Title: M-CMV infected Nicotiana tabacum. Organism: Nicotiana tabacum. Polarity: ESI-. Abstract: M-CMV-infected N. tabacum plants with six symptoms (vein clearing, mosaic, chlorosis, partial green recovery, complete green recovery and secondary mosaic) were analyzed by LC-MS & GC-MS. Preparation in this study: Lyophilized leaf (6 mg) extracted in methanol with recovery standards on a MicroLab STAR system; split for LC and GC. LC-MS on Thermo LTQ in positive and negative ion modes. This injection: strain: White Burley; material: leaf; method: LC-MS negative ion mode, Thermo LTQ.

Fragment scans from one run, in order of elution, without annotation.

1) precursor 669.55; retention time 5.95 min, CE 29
255.16: 702; 256.15: 92; 277.20: 291; 278.13: 46; 391.27: 999; 392.32: 143; 409.28: 539; 410.27: 85; 413.21: 326; 414.34: 48; 431.27: 67; 432.41: 20

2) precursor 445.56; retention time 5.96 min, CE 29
191.04: 122; 295.27: 51; 313.25: 999; 314.29: 203; 331.32: 172; 332.31: 39; 415.41: 378; 416.39: 131; 427.47: 145; 428.44: 42

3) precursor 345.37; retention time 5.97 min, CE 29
313.17: 999; 314.24: 235; 331.32: 266; 332.24: 63

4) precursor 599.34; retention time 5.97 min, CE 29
523.45: 57; 541.39: 999; 563.34: 22; 581.44: 809

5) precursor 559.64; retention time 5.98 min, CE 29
427.48: 999; 428.51: 289

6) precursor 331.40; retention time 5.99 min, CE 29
313.31: 999; 314.23: 244; 331.36: 248

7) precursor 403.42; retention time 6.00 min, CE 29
148.90: 101; 313.36: 802; 314.44: 151; 331.30: 159; 332.36: 39; 387.28: 999; 388.31: 307

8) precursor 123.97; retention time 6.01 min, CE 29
61.62: 302; 79.56: 279; 90.75: 273; 91.92: 22; 94.95: 11; 96.01: 23; 102.94: 8; 103.87: 37; 105.89: 9; 123.73: 999

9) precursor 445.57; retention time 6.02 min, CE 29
190.90: 122; 295.21: 64; 313.26: 999; 314.25: 209; 331.39: 197; 332.35: 43; 415.41: 408; 416.46: 127; 427.40: 138; 428.47: 52

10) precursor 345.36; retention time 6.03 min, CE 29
313.27: 999; 314.29: 225; 331.27: 284; 332.28: 74

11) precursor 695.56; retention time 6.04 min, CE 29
279.20: 792; 280.32: 81; 415.22: 999; 416.21: 89; 433.25: 469; 434.26: 53

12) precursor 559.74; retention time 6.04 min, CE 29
427.47: 999; 428.42: 318; 559.63: 25

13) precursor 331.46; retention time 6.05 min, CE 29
313.24: 999; 314.27: 243; 331.20: 245

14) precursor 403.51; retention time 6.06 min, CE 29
148.78: 104; 313.29: 817; 314.38: 168; 331.39: 155; 332.47: 33; 385.32: 22; 387.28: 999; 388.28: 320

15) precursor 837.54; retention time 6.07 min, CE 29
559.27: 999; 560.33: 239; 577.30: 22

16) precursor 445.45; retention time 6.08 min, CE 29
191.00: 119; 295.28: 54; 313.37: 999; 314.35: 190; 331.37: 191; 332.39: 45; 415.48: 393; 416.41: 135; 427.37: 137; 428.46: 58

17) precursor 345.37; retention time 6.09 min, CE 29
313.29: 999; 314.24: 224; 331.32: 260; 332.31: 70

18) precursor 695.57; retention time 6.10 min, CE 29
279.18: 851; 280.22: 103; 415.26: 999; 416.30: 115; 433.27: 471; 434.36: 69

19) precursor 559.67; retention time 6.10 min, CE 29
427.48: 999; 428.44: 329; 559.55: 23

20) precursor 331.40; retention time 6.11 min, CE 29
313.24: 999; 314.26: 232; 331.29: 243

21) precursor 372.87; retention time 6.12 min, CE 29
331.33: 36; 341.41: 999; 354.41: 29; 355.39: 68; 356.36: 22; 359.39: 293

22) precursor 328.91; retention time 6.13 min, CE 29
267.47: 21; 285.13: 49; 293.26: 76; 296.37: 50; 297.21: 52; 310.19: 48; 311.37: 999; 312.30: 148

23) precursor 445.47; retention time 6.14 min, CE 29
161.87: 41; 177.00: 88; 191.03: 129; 192.03: 22; 295.25: 55; 313.26: 999; 314.20: 215; 331.30: 188; 332.28: 46; 415.38: 400; 416.34: 121; 427.46: 155; 428.46: 61

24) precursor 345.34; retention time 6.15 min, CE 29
313.21: 999; 314.24: 235; 331.25: 270; 332.28: 76

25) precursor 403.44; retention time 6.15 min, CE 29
148.87: 124; 313.29: 825; 314.38: 177; 331.34: 179; 332.44: 45; 387.26: 999; 388.39: 291

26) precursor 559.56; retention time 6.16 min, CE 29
427.35: 999; 428.36: 327

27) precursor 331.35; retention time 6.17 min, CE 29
313.31: 999; 314.25: 234; 331.25: 243

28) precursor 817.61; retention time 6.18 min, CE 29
537.42: 999; 538.41: 225; 559.45: 56; 561.34: 478; 562.34: 114

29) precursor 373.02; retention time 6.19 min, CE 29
331.05: 60; 341.42: 999; 342.48: 166; 354.01: 67; 355.21: 120; 356.33: 35; 359.32: 320; 360.44: 82; 373.23: 59

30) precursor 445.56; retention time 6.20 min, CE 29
177.00: 21; 191.01: 120; 295.30: 49; 313.36: 999; 314.34: 190; 331.34: 189; 332.44: 40; 415.37: 407; 416.43: 134; 427.44: 150; 428.37: 51

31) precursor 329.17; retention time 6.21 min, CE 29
211.09: 22; 229.21: 41; 255.17: 208; 293.40: 73; 297.24: 66; 311.15: 999; 312.25: 226; 329.34: 105

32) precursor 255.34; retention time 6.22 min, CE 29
237.19: 105; 238.28: 15; 255.21: 999

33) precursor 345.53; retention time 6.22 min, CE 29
313.28: 999; 314.25: 230; 331.32: 277; 332.36: 75

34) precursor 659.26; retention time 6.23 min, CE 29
255.14: 999; 627.70: 70; 641.66: 24

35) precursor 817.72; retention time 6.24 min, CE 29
537.39: 999; 538.46: 360; 539.45: 85; 559.42: 193; 560.54: 198; 561.41: 512; 562.46: 138; 815.72: 58

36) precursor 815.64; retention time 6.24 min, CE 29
537.34: 999; 538.44: 197; 555.51: 25; 559.36: 691; 560.33: 167; 577.38: 23

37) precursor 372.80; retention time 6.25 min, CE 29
255.37: 29; 298.31: 39; 310.91: 27; 328.04: 35; 341.42: 999; 354.56: 62; 355.38: 153; 356.28: 57; 357.12: 39; 359.26: 372; 370.27: 30

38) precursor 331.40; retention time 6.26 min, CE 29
313.34: 999; 314.37: 244; 331.32: 259

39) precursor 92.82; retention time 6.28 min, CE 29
61.93: 1; 90.03: 1; 92.76: 999

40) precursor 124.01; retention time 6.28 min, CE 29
59.86: 103; 60.92: 21; 61.59: 450; 68.78: 38; 79.13: 89; 79.77: 262; 90.85: 203; 96.72: 74; 104.82: 114; 107.97: 21; 108.87: 23; 123.79: 999

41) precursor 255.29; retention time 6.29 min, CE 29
128.99: 4; 170.90: 6; 181.11: 3; 199.00: 4; 207.89: 5; 209.05: 3; 210.22: 14; 211.14: 11; 213.86: 7; 223.10: 5; 223.94: 4; 227.26: 5; 235.20: 5; 235.99: 8; 237.10: 125; 238.08: 54; 248.02: 11; 255.33: 999

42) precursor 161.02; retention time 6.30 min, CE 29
58.66: 82; 70.70: 70; 72.70: 126; 82.69: 66; 84.81: 64; 86.78: 53; 88.80: 117; 96.93: 95; 98.79: 59; 100.67: 187; 112.87: 252; 114.88: 47; 116.76: 999; 129.98: 77; 130.87: 539; 132.98: 329; 142.85: 204; 160.95: 134

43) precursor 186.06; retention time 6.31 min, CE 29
91.00: 150; 91.83: 168; 92.82: 155; 115.97: 101; 121.93: 131; 122.88: 113; 123.93: 399; 124.97: 292; 140.86: 166; 141.89: 95; 145.91: 107; 146.95: 331; 147.90: 370; 155.05: 94; 166.00: 267; 167.00: 999; 168.01: 405; 186.18: 77

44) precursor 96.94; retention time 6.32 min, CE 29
52.69: 34; 96.75: 999

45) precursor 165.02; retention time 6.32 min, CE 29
73.78: 168; 74.76: 200; 75.85: 106; 92.76: 144; 100.87: 174; 101.90: 217; 102.82: 123; 120.91: 598; 121.95: 101; 131.81: 109; 132.99: 308; 135.86: 185; 136.81: 618; 146.92: 999; 147.93: 177; 148.86: 585; 149.93: 106; 164.99: 294

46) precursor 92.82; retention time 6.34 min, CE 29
60.89: 5; 92.68: 999

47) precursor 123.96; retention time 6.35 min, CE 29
59.76: 63; 61.72: 882; 79.61: 775; 90.74: 65; 92.01: 31; 96.82: 48; 103.91: 117; 104.77: 240; 120.92: 23; 123.87: 999

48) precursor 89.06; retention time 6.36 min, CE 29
87.75: 240; 88.71: 999

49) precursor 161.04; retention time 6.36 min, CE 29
58.74: 69; 72.80: 186; 82.91: 70; 84.80: 76; 88.76: 125; 96.78: 130; 98.80: 55; 100.78: 337; 112.77: 329; 114.90: 103; 116.67: 999; 117.89: 45; 128.97: 44; 130.01: 117; 130.92: 458; 132.76: 453; 142.97: 119; 160.94: 160

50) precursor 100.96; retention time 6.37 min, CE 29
56.78: 13; 70.93: 1; 72.00: 1; 72.89: 11; 81.83: 10; 100.79: 999

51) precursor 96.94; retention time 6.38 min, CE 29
52.61: 16; 96.75: 999

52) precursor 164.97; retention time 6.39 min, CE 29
60.68: 96; 73.76: 273; 74.68: 244; 86.90: 110; 92.93: 170; 100.73: 220; 101.85: 274; 102.68: 108; 119.78: 103; 120.81: 464; 131.85: 158; 133.05: 293; 136.06: 306; 136.84: 845; 146.88: 999; 147.99: 194; 148.86: 558; 164.92: 277

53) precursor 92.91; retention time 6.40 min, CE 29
91.72: 114; 92.78: 999

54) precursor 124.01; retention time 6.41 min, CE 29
59.98: 48; 61.78: 999; 79.65: 890; 90.82: 26; 91.73: 51; 92.78: 30; 103.91: 104; 104.89: 238; 105.82: 42; 123.87: 571

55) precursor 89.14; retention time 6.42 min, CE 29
74.89: 5; 75.90: 1; 88.76: 999

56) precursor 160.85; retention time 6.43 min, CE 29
58.72: 80; 72.79: 252; 82.90: 74; 84.66: 79; 88.81: 185; 96.90: 153; 100.83: 408; 102.81: 52; 112.76: 289; 114.87: 117; 115.98: 76; 116.91: 999; 128.95: 71; 129.93: 114; 130.83: 544; 132.80: 551; 142.96: 136; 160.91: 151

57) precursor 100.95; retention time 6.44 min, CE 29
72.90: 8; 81.71: 18; 82.90: 3; 100.73: 999

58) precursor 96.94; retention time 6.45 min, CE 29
52.69: 25; 96.63: 999

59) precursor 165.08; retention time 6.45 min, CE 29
73.72: 323; 74.63: 201; 86.85: 122; 92.86: 151; 100.86: 99; 101.84: 914; 102.85: 297; 117.86: 97; 120.90: 389; 131.95: 140; 132.84: 313; 133.86: 98; 135.65: 346; 136.82: 999; 147.00: 755; 148.03: 116; 148.94: 425; 164.90: 326

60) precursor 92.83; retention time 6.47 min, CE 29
91.75: 101; 92.74: 999

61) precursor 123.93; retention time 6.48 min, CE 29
59.80: 67; 61.69: 999; 78.30: 27; 79.19: 250; 79.83: 646; 90.89: 59; 91.78: 55; 92.68: 41; 103.87: 149; 104.89: 251; 105.89: 60; 123.85: 580

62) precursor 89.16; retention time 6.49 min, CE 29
70.89: 2; 88.82: 999

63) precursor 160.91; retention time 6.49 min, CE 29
58.72: 95; 70.77: 50; 72.77: 211; 82.89: 54; 84.84: 79; 88.85: 129; 96.76: 101; 98.68: 64; 100.74: 740; 102.81: 52; 112.78: 171; 114.77: 72; 115.70: 51; 116.75: 999; 130.83: 667; 132.78: 353; 142.85: 183; 160.97: 123

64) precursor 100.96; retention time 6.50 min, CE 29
81.87: 16; 100.73: 999

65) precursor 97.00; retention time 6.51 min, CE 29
52.75: 19; 96.69: 999

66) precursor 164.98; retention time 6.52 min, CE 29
73.78: 156; 74.79: 139; 84.79: 57; 92.79: 94; 101.74: 999; 102.85: 174; 120.02: 57; 120.80: 217; 131.98: 77; 132.90: 161; 133.98: 61; 136.08: 158; 137.00: 618; 145.83: 73; 146.95: 421; 148.75: 327; 149.90: 69; 164.81: 196

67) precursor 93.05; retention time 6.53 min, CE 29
61.95: 1; 89.99: 1; 92.81: 999

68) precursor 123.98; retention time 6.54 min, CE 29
59.77: 53; 61.75: 999; 79.62: 714; 90.89: 22; 91.78: 43; 92.87: 96; 103.80: 116; 104.85: 248; 105.85: 51; 123.90: 507

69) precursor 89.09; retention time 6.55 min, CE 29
87.74: 126; 88.68: 999

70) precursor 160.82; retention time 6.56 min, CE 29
58.83: 83; 70.75: 62; 72.81: 216; 82.81: 89; 86.79: 49; 88.81: 174; 96.91: 121; 98.94: 76; 100.91: 897; 112.80: 232; 114.82: 110; 116.06: 88; 116.70: 999; 130.05: 119; 130.76: 635; 132.76: 491; 142.98: 200; 160.91: 238

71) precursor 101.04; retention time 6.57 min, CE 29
81.81: 19; 100.85: 999

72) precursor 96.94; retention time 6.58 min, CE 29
52.74: 24; 96.69: 999

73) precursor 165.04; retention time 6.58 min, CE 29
60.83: 76; 73.58: 192; 74.81: 177; 75.83: 62; 92.79: 86; 100.98: 153; 101.87: 999; 102.91: 155; 118.78: 73; 120.84: 197; 121.89: 60; 132.97: 140; 135.83: 160; 136.83: 590; 145.92: 66; 146.98: 338; 148.87: 329; 164.82: 163

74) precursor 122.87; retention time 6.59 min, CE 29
59.93: 30; 77.79: 52; 80.01: 24; 91.81: 17; 93.96: 10; 103.75: 20; 104.90: 37; 122.78: 999
